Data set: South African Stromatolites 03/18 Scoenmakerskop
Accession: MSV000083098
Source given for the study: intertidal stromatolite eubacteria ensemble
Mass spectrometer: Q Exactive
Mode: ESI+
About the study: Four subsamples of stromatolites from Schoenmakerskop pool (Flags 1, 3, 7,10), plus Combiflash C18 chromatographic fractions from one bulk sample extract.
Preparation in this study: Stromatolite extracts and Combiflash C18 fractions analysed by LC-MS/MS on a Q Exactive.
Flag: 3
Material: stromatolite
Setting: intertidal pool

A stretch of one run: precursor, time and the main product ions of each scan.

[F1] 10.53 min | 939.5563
497.1822: 16 / 524.1649: 8 / 553.2195: 10 / 556.1960: 73 / 569.2043: 9 /
587.2162: 5 / 597.1990: 12 / 629.2255: 100 / 661.2533: 38

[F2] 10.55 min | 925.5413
91.9064: 5 / 539.2424: 100 / 556.1976: 10 / 615.2606: 5 / 629.2194: 6 /
647.2380: 4 / 925.5471: 36

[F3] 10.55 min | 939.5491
497.1822: 14 / 524.1676: 9 / 553.2179: 5 / 556.1958: 76 / 569.2042: 8 /
587.2198: 6 / 597.1987: 11 / 629.2255: 100 / 661.2525: 35

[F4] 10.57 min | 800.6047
113.0600: 5 / 140.0682: 69 / 184.0737: 24 / 415.2816: 22 / 417.2971: 14 /
462.1652: 5 / 470.5486: 5 / 609.8441: 5 / 679.5276: 100 / 683.5261: 10 /
713.5532: 50 / 726.6004: 11 / 738.5958: 7 / 800.6068: 76

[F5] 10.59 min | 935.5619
437.2352: 5 / 451.2498: 6 / 465.2291: 7 / 475.2101: 7 / 519.2392: 11 /
536.2416: 12 / 537.2444: 7 / 551.2667: 39 / 553.2814: 12 / 565.2423: 5 /
597.2709: 5 / 639.2812: 51 / 657.2674: 13 / 935.5715: 100

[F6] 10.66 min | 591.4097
81.0700: 5 / 95.0856: 5 / 279.2628: 4 / 281.2386: 4 / 337.2725: 5 /
485.3401: 5 / 499.3562: 8 / 573.4652: 11 / 591.4148: 100

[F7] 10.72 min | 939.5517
497.1824: 17 / 524.1668: 6 / 556.1959: 100 / 569.2036: 8 / 597.2012: 7 /
629.2253: 91 / 661.2521: 25

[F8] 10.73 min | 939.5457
497.1823: 18 / 524.1678: 7 / 556.1956: 100 / 569.2042: 7 / 597.2053: 7 /
629.2250: 99 / 661.2521: 25

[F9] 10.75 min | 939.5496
497.1825: 15 / 524.1690: 6 / 556.1960: 95 / 569.2018: 10 / 597.2039: 7 /
629.2250: 100 / 661.2533: 25

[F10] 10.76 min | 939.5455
497.1823: 17 / 524.1688: 5 / 556.1956: 100 / 569.2026: 6 / 597.2056: 7 /
629.2250: 78 / 661.2509: 20

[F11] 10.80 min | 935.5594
91.9054: 7 / 483.2359: 4 / 527.2318: 17 / 528.2321: 5 / 539.2328: 4 /
555.2212: 11 / 583.2183: 17 / 587.2473: 7 / 600.2222: 6 / 615.2452: 100 /
639.2692: 8 / 657.2546: 16 / 893.5422: 17

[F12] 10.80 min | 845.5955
146.9026: 3 / 479.2472: 8 / 495.2811: 5 / 521.2910: 8 / 523.2676: 15 /
534.2651: 4 / 549.2855: 29 / 566.2903: 25 / 567.2987: 52 / 683.2840: 4 /
777.5431: 8 / 801.5637: 5 / 827.5673: 4 / 845.5935: 100

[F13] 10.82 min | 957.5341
500.1883: 8 / 521.2183: 11 / 525.1887: 5 / 528.1770: 7 / 543.2005: 100 /
561.2119: 15 / 565.2093: 8 / 575.2271: 7 / 587.1913: 5 / 597.2366: 14 /
603.2214: 22 / 647.2116: 69 / 679.2371: 38 / 957.5341: 50

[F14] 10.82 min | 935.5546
295.1435: 5 / 296.1511: 4 / 527.2318: 17 / 542.2153: 6 / 555.2236: 14 /
583.2194: 14 / 587.2515: 8 / 599.2133: 6 / 615.2454: 100 / 657.2554: 5 /
893.5444: 19 / 935.5560: 5

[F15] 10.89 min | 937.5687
297.1600: 6 / 529.2462: 19 / 544.2315: 6 / 557.2396: 13 / 585.2346: 13 /
589.2661: 7 / 617.2610: 100 / 895.5576: 16

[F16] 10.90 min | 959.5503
502.2011: 6 / 523.2352: 10 / 527.2062: 6 / 530.1920: 4 / 545.2164: 100 /
563.2270: 15 / 567.2241: 8 / 577.2417: 5 / 589.2057: 5 / 599.2500: 16 /
605.2380: 19 / 649.2275: 76 / 681.2537: 43 / 959.5510: 62

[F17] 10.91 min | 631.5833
353.2322: 5 / 355.3133: 4 / 493.4500: 5 / 577.5453: 93 / 584.9078: 4 /
595.5569: 100 / 613.5681: 68 / 631.5848: 68

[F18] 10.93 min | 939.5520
497.1830: 16 / 556.1961: 100 / 569.2037: 7 / 597.2058: 4 / 618.2627: 5 /
629.2255: 79 / 661.2546: 16

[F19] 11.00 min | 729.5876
85.1007: 2 / 91.9052: 4 / 115.0368: 15 / 276.8839: 2 / 415.3038: 13 /
429.3208: 17 / 637.5372: 7 / 729.5852: 100

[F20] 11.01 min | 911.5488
313.2744: 9 / 314.2787: 9 / 499.1983: 16 / 500.2013: 28 / 502.1787: 4 /
544.1860: 4 / 557.2532: 34 / 573.2370: 4 / 601.2342: 7 / 632.2482: 29 /
633.2569: 100

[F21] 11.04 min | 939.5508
497.1822: 18 / 556.1959: 100 / 569.2034: 8 / 597.2067: 4 / 629.2251: 75 /
643.2773: 6 / 661.2596: 13

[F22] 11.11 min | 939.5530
497.1819: 17 / 556.1959: 100 / 569.2044: 7 / 629.2253: 71 / 643.2781: 10 /
661.2737: 16

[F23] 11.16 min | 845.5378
497.3087: 15 / 521.3076: 8 / 567.2978: 10 / 777.5490: 100

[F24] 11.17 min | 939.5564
497.1827: 15 / 544.2297: 5 / 556.1960: 100 / 569.2026: 7 / 629.2252: 80 /
643.2778: 14 / 661.2820: 24

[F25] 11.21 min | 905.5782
493.2236: 6 / 507.2406: 8 / 535.2352: 6 / 567.2606: 89 / 595.2550: 11 /
609.2716: 6 / 626.2739: 33 / 627.2819: 100 / 905.5790: 69

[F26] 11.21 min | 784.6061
85.0286: 7 / 113.0599: 9 / 415.2818: 6 / 417.2992: 9 / 697.5388: 100 /
710.5685: 19 / 784.6058: 67

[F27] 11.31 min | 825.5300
465.2294: 16 / 479.2440: 10 / 507.2747: 6 / 523.2697: 13 / 525.2831: 6 /
535.2708: 21 / 552.2734: 36 / 553.2814: 100 / 825.5287: 75

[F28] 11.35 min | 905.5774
555.2337: 5 / 556.2417: 8 / 557.2420: 8 / 567.2618: 40 / 595.2540: 11 /
610.2809: 4 / 626.2736: 24 / 627.2823: 100 / 710.5689: 9 / 905.5776: 35

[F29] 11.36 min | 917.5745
91.9060: 6 / 451.2508: 10 / 503.2460: 20 / 519.2383: 12 / 521.2544: 11 /
536.2423: 12 / 551.2668: 45 / 552.2760: 7 / 565.2429: 25 / 579.2591: 16 /
607.2559: 7 / 639.2831: 100 / 885.5466: 7 / 917.5780: 56

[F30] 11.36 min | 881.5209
81.0702: 7 / 197.0809: 7 / 475.2128: 7 / 476.2224: 5 / 507.2421: 7 /
549.2501: 100 / 567.2639: 5 / 608.2643: 21 / 609.2714: 97 / 881.5181: 42

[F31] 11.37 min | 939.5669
91.9067: 4 / 497.1844: 18 / 544.2300: 9 / 556.1152: 6 / 556.1966: 100 /
556.2812: 5 / 569.2045: 9 / 615.2794: 9 / 629.2254: 80 / 643.2770: 38 /
661.2874: 54 / 902.9004: 4

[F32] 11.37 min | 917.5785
91.9039: 12 / 451.2501: 8 / 475.2111: 8 / 503.2477: 22 / 519.2413: 8 /
536.2431: 14 / 551.2676: 53 / 565.2462: 26 / 579.2606: 20 / 607.2539: 13 /
638.2708: 14 / 639.2832: 100 / 885.5436: 15 / 917.5766: 63

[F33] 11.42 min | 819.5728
435.2191: 1 / 461.2341: 2 / 493.3147: 1 / 509.3078: 1 / 523.2697: 2 /
537.3038: 13 / 549.2841: 2 / 643.5338: 2 / 747.5622: 1 / 773.5708: 2 /
775.5525: 7 / 791.5863: 1 / 801.5685: 10 / 819.5712: 100

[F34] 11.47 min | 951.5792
543.2261: 6 / 544.2328: 5 / 559.2198: 7 / 581.2425: 6 / 585.2718: 8 /
609.2369: 5 / 613.2673: 12 / 627.2826: 6 / 641.2603: 34 / 655.2741: 20 /
673.2877: 73 / 919.5593: 4 / 933.5725: 10 / 951.5845: 100

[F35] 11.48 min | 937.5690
91.9060: 8 / 253.1336: 15 / 404.1962: 36 / 432.1948: 10 / 492.2124: 40 /
523.2323: 14 / 544.2268: 14 / 545.2335: 12 / 599.2512: 14 / 609.2269: 7 /
627.2531: 59 / 641.2611: 17 / 658.2914: 18 / 659.2966: 100

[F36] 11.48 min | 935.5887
511.1994: 5 / 543.2236: 37 / 597.2770: 9 / 625.2642: 5 / 657.2922: 100 /
935.5873: 77

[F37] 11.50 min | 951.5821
543.2228: 8 / 544.2344: 4 / 559.2177: 6 / 568.2333: 5 / 585.2767: 6 /
609.2367: 4 / 613.2680: 10 / 627.2786: 8 / 640.2551: 4 / 641.2611: 30 /
655.2767: 17 / 673.2883: 72 / 933.5728: 10 / 951.5842: 100

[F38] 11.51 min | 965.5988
511.2025: 4 / 543.2243: 34 / 623.2527: 8 / 627.2836: 10 / 655.2768: 31 /
687.3033: 100 / 965.6000: 63

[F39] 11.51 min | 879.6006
455.2440: 7 / 497.2561: 7 / 513.2505: 5 / 527.2648: 6 / 528.2726: 7 /
541.2817: 13 / 569.2769: 8 / 600.2953: 24 / 601.3027: 100 / 684.5572: 4 /
879.5995: 86

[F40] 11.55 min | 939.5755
91.9029: 10 / 497.1799: 11 / 543.2272: 7 / 544.2279: 16 / 556.1949: 81 /
615.2805: 18 / 628.2818: 14 / 629.2227: 63 / 643.2756: 64 / 659.3043: 14 /
660.3049: 24 / 661.2909: 93 / 850.4420: 7 / 939.5850: 100

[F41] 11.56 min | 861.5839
421.2397: 11 / 479.2409: 5 / 493.2598: 4 / 494.2685: 8 / 506.2341: 4 /
507.2782: 5 / 537.2513: 9 / 555.2631: 6 / 566.2886: 22 / 567.2964: 100 /
583.2535: 18 / 843.5767: 8 / 861.5870: 94

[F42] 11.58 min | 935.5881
470.1956: 4 / 511.1997: 4 / 543.2238: 36 / 597.2717: 11 / 625.2656: 7 /
656.2815: 4 / 657.2918: 94 / 935.5881: 100

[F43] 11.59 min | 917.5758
465.2286: 25 / 479.2435: 14 / 503.2448: 100 / 521.2591: 42 / 547.2324: 30 /
552.2743: 36 / 565.2454: 70 / 579.2622: 67 / 606.2460: 30 / 607.2551: 61 /
639.2838: 84 / 799.5534: 11 / 885.5522: 73 / 917.5676: 60

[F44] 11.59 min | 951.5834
283.1447: 3 / 543.2252: 5 / 568.2308: 7 / 581.2394: 4 / 585.2722: 7 /
613.2668: 9 / 627.2839: 7 / 640.2526: 5 / 641.2629: 19 / 655.2769: 19 /
673.2878: 53 / 919.5604: 5 / 933.5734: 13 / 951.5842: 100

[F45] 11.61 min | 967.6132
511.1957: 6 / 543.2241: 60 / 544.2281: 8 / 545.2334: 4 / 597.2758: 6 /
625.2656: 5 / 629.2956: 7 / 656.2756: 4 / 657.2922: 46 / 671.3080: 14 /
688.3046: 12 / 689.3183: 95 / 935.5851: 4 / 967.6137: 100

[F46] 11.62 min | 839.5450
81.0700: 4 / 461.2296: 4 / 479.2462: 15 / 493.2616: 8 / 495.2767: 6 /
521.2910: 11 / 523.2701: 26 / 539.3031: 4 / 549.2865: 49 / 566.2892: 44 /
567.2971: 94 / 712.5667: 4 / 839.5453: 100

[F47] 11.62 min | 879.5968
497.2541: 5 / 527.2648: 6 / 528.2750: 7 / 541.2808: 11 / 569.2716: 4 /
600.2962: 17 / 601.3026: 100 / 684.5547: 17 / 879.5994: 96

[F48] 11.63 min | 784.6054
113.0598: 8 / 415.2832: 5 / 417.2983: 8 / 697.5384: 100 / 710.5687: 21 /
784.6058: 64

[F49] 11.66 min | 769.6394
115.0366: 7 / 428.3135: 16 / 429.3191: 7 / 455.3328: 6 / 710.5697: 100

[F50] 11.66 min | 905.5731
269.1662: 4 / 535.2294: 5 / 567.2618: 6 / 591.2590: 6 / 595.2546: 10 /
608.2556: 4 / 609.2708: 12 / 626.2700: 5 / 627.2820: 100 / 710.5733: 27 /
869.5635: 4 / 887.5686: 6 / 905.5756: 43

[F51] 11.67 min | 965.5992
511.1990: 4 / 543.2241: 24 / 583.2255: 3 / 595.2563: 5 / 623.2505: 4 /
627.2812: 10 / 640.2515: 3 / 655.2784: 30 / 687.3030: 79 / 933.5746: 11 /
965.6005: 100

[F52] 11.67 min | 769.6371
115.0364: 7 / 428.3142: 16 / 429.3186: 6 / 455.3331: 6 / 710.5697: 100 /
769.6274: 31

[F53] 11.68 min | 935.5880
470.1950: 6 / 542.2188: 3 / 543.2239: 14 / 557.2391: 5 / 558.2465: 3 /
570.2482: 4 / 583.2548: 3 / 597.2734: 6 / 625.2714: 4 / 629.2980: 3 /
642.2682: 5 / 656.2814: 4 / 657.2924: 57 / 935.5878: 100

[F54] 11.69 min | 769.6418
428.3141: 15 / 429.3190: 4 / 710.5693: 100 / 769.6365: 16

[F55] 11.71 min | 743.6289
402.2987: 19 / 684.5539: 100 / 743.6287: 12

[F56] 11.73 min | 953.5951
543.2255: 7 / 544.2337: 5 / 558.2469: 6 / 588.2612: 4 / 615.2828: 3 /
625.2686: 4 / 629.2988: 4 / 642.2698: 5 / 643.2755: 18 / 657.2935: 16 /
675.3018: 41 / 885.6392: 3 / 935.5913: 17 / 953.5988: 100

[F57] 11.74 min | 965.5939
91.9029: 3 / 185.1075: 3 / 423.6716: 3 / 543.2244: 24 / 581.2354: 5 /
595.2550: 4 / 623.2483: 6 / 627.2839: 8 / 628.3085: 3 / 640.2596: 5 /
655.2773: 28 / 687.3028: 68 / 933.5792: 12 / 965.5997: 100

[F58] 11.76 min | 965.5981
91.9033: 5 / 185.1075: 4 / 367.3232: 4 / 462.4897: 3 / 543.2253: 26 /
600.2610: 5 / 627.2838: 8 / 640.2559: 6 / 655.2778: 29 / 662.0393: 4 /
669.2933: 4 / 687.3028: 71 / 933.5790: 10 / 965.6011: 100

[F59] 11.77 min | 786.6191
113.0598: 7 / 184.0733: 6 / 395.3141: 4 / 417.2941: 9 / 699.5526: 100 /
712.5840: 16 / 786.6194: 66

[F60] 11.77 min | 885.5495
459.2191: 9 / 505.2285: 5 / 533.1772: 7 / 533.2553: 100 / 547.2337: 15 /
550.2533: 8 / 591.2618: 6 / 592.2667: 37 / 593.2763: 96 / 607.2540: 23 /
609.2662: 6 / 610.2733: 9 / 611.2800: 7 / 885.5404: 64

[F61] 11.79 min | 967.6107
183.9606: 4 / 310.9629: 4 / 458.6977: 4 / 511.2025: 4 / 512.5729: 4 /
543.2243: 48 / 629.2993: 6 / 657.2936: 37 / 661.8193: 5 / 671.3057: 6 /
688.3080: 5 / 689.3177: 71 / 935.5828: 5 / 967.6154: 100

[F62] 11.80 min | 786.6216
91.9023: 4 / 113.0595: 6 / 124.0870: 7 / 184.0731: 8 / 417.2976: 9 /
699.5526: 100 / 712.5807: 17 / 786.6194: 58

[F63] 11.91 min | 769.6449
428.3144: 18 / 682.5472: 11 / 710.5698: 100

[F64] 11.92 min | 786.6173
113.0597: 9 / 184.0737: 11 / 417.2991: 12 / 698.5284: 4 / 699.5524: 100 /
712.5841: 21 / 786.6199: 69

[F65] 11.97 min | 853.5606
95.0856: 3 / 295.0667: 3 / 475.2512: 4 / 493.2600: 15 / 507.2749: 7 /
509.2919: 6 / 535.3052: 9 / 537.2861: 25 / 563.3021: 41 / 580.3044: 34 /
581.3120: 78 / 835.5478: 4 / 853.5598: 100

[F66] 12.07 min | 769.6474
428.3138: 15 / 682.5463: 12 / 695.5745: 6 / 710.5695: 100

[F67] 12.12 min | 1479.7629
535.2344: 95 / 536.2358: 37 / 594.2435: 15 / 595.2567: 100 / 596.2601: 46 /
610.2752: 12 / 611.2866: 9 / 866.3569: 10 / 873.5507: 27 / 874.5578: 35 /
887.5610: 10 / 888.5758: 45 / 889.5821: 57 / 890.5883: 20

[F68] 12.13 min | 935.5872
91.9059: 3 / 356.9951: 3 / 470.1941: 4 / 474.2141: 3 / 551.2634: 7 /
557.2408: 7 / 570.2540: 4 / 593.0240: 3 / 597.2754: 4 / 625.2623: 3 /
639.2875: 11 / 642.2736: 4 / 657.2921: 37 / 935.5880: 100

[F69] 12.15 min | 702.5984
137.0685: 13 / 615.5325: 100 / 628.5648: 47 / 702.5933: 47

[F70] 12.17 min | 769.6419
428.3143: 16 / 682.5450: 12 / 710.5693: 100

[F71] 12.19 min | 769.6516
428.3142: 16 / 682.5462: 9 / 695.5786: 4 / 710.5694: 100

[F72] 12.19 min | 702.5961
137.0688: 15 / 615.5328: 100 / 628.5641: 46 / 702.5949: 49

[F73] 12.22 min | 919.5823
507.2400: 11 / 535.2334: 12 / 567.2596: 8 / 571.2560: 8 / 581.2802: 77 /
594.2495: 6 / 595.2568: 14 / 599.2479: 14 / 609.2710: 30 / 640.2900: 32 /
641.2993: 100 / 656.5253: 18 / 859.5347: 7 / 919.5913: 88

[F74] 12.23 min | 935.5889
423.2186: 6 / 451.2547: 10 / 463.2144: 6 / 475.2128: 6 / 519.2388: 12 /
536.2424: 15 / 537.2516: 8 / 551.2665: 47 / 553.2796: 15 / 565.2474: 6 /
597.2681: 7 / 639.2824: 50 / 657.2916: 23 / 935.5877: 100

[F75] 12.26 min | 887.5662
91.9053: 5 / 475.2111: 8 / 519.2373: 9 / 531.2404: 4 / 535.2357: 5 /
549.2501: 96 / 579.2613: 11 / 591.2620: 8 / 593.2807: 8 / 608.2640: 34 /
609.2710: 100 / 887.5671: 65

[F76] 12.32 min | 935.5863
91.9044: 4 / 451.2556: 4 / 463.2122: 3 / 519.2377: 8 / 536.2357: 4 /
537.2535: 5 / 551.2687: 28 / 553.2816: 9 / 565.2474: 6 / 597.2714: 6 /
625.2663: 4 / 639.2860: 31 / 657.2944: 24 / 935.5877: 100

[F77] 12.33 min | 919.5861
91.9051: 10 / 458.9207: 6 / 507.2425: 16 / 535.2327: 14 / 567.2606: 11 /
571.2628: 7 / 581.2750: 73 / 595.2586: 13 / 609.2701: 23 / 640.2925: 29 /
641.2980: 100 / 656.5190: 29 / 745.7882: 6 / 919.5909: 91

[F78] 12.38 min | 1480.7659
91.9064: 9 / 535.2350: 100 / 536.2364: 67 / 594.2451: 17 / 595.2553: 85 /
596.2590: 52 / 610.2747: 9 / 793.5822: 15 / 873.5497: 21 / 874.5535: 38 /
887.5655: 9 / 888.5760: 46 / 889.5844: 69 / 890.5739: 12

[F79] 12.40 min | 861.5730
91.9031: 5 / 421.2424: 4 / 494.2690: 5 / 497.3089: 22 / 537.3402: 5 /
566.2866: 5 / 567.2971: 42 / 581.2736: 4 / 583.2651: 6 / 793.5807: 100 /
861.5795: 50

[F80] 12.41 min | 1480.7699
304.0972: 7 / 461.1987: 4 / 535.2339: 100 / 536.2375: 52 / 594.2486: 22 /
595.2547: 88 / 596.2580: 49 / 609.2711: 9 / 610.2783: 7 / 873.5530: 27 /
874.5550: 34 / 888.5777: 37 / 889.5801: 52 / 890.5899: 7

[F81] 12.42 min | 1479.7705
304.0970: 8 / 535.2339: 96 / 536.2379: 49 / 594.2466: 22 / 595.2542: 100 /
596.2581: 48 / 609.2708: 9 / 610.2788: 7 / 873.5510: 34 / 874.5543: 35 /
887.5657: 4 / 888.5773: 47 / 889.5801: 60 / 890.5822: 5

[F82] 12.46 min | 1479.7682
304.0974: 11 / 535.2338: 99 / 536.2375: 53 / 594.2466: 20 / 595.2549: 100 /
596.2580: 52 / 609.2688: 7 / 610.2722: 6 / 873.5516: 31 / 874.5557: 39 /
887.5667: 5 / 888.5757: 47 / 889.5797: 68 / 1145.6426: 5

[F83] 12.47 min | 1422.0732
91.9053: 5 / 511.2465: 11 / 537.2255: 100 / 555.2355: 25 / 571.2316: 4 /
581.2168: 31 / 587.2642: 21 / 613.2403: 11 / 631.2527: 53 / 909.5500: 90

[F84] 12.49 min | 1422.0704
91.9060: 5 / 511.2495: 9 / 537.2265: 98 / 555.2379: 32 / 581.2172: 35 /
587.2665: 21 / 613.2427: 14 / 631.2533: 55 / 909.5510: 100

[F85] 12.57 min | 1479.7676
91.9024: 10 / 91.9079: 6 / 119.1227: 4 / 148.0271: 5 / 187.1805: 5 /
535.2346: 93 / 567.2598: 6 / 594.2462: 24 / 595.2549: 100 / 609.2662: 9 /
873.5499: 39 / 887.5841: 10 / 888.5751: 52 / 889.5731: 10

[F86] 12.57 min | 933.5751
91.9038: 10 / 460.2192: 5 / 549.2477: 11 / 561.2506: 12 / 577.2456: 62 /
595.2550: 7 / 605.2380: 15 / 637.2655: 100 / 655.2758: 46 / 777.0508: 5 /
865.5082: 9 / 892.7284: 5 / 933.5755: 7

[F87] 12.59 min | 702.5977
81.0702: 4 / 95.0856: 4 / 137.0686: 21 / 138.0721: 4 / 280.3000: 4 /
298.3079: 7 / 548.5430: 16 / 566.5459: 6 / 615.5329: 100 / 628.5652: 53 /
702.5941: 53

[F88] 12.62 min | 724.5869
91.9026: 1 / 144.1015: 3 / 236.1495: 22 / 381.3186: 2 / 442.3062: 1 /
468.3667: 1 / 470.3795: 2 / 472.3596: 2 / 474.3758: 3 / 486.3760: 3 /
488.3947: 2 / 500.3896: 2 / 588.5328: 12 / 724.5857: 100

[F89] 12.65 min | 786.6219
91.9043: 6 / 113.0598: 11 / 184.0737: 11 / 417.2987: 11 / 683.5560: 7 /
699.5535: 100 / 712.5894: 18 / 786.6224: 78

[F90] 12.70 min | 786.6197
113.0603: 4 / 184.0734: 10 / 417.2976: 12 / 683.5601: 7 / 699.5536: 100 /
712.5814: 19 / 786.6220: 65

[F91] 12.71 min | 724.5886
91.9041: 1 / 116.0703: 1 / 144.1021: 3 / 236.1496: 15 / 381.3195: 1 /
382.3209: 1 / 442.3047: 1 / 456.3670: 1 / 486.3774: 2 / 488.3887: 1 /
500.3938: 1 / 588.4464: 1 / 588.5334: 13 / 724.5845: 100
